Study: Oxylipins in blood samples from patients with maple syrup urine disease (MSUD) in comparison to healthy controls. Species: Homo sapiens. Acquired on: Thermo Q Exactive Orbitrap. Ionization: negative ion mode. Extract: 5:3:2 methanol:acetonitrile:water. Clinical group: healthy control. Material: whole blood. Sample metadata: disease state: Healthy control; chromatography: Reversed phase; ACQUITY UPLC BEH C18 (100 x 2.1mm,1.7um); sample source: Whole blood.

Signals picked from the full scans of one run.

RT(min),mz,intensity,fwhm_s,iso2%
4.49,384.143,6.8e4,2,-
4.49,283.228,6.5e4,17,-
4.49,646.290,5.0e4,3,-
4.50,578.302,3.0e5,3,30
4.50,528.310,1.8e5,3,-
4.50,724.306,1.3e5,3,36
4.50,640.297,9.7e4,3,-
4.50,718.289,6.0e4,2,-
4.50,660.261,5.1e4,2,-
4.50,421.296,4.3e4,4,-
4.51,271.228,2.5e5,3,-
4.51,277.145,2.8e5,3,-
4.51,592.266,1.0e5,3,-
4.51,664.296,7.0e4,3,-
4.51,594.303,4.8e4,3,-
4.52,526.315,4.5e5,3,-
4.52,680.318,4.5e5,3,9
4.52,552.309,1.3e5,3,-
4.52,748.305,8.8e4,3,-
4.52,229.181,4.2e4,5,-
4.52,700.306,3.1e5,3,-
4.52,602.302,2.2e5,3,42
4.52,323.169,1.2e5,16,-
4.52,622.290,1.1e5,3,45
4.52,279.233,9.9e4,3,-
4.52,624.314,8.3e4,3,-
4.52,608.358,7.2e4,3,-
4.52,768.294,6.8e4,2,-
4.52,762.277,6.3e4,2,-
4.52,341.270,6.1e4,3,-
4.52,746.299,4.4e4,3,-
4.53,616.296,1.9e5,3,-
4.53,678.311,1.4e5,3,-
4.53,694.289,1.4e5,3,-
4.53,636.260,1.2e5,4,-
4.53,405.265,7.2e4,4,-
4.53,497.291,5.0e4,3,-
4.54,720.332,2.4e5,3,13
4.54,377.162,1.7e5,3,-
4.54,185.154,1.5e5,4,-
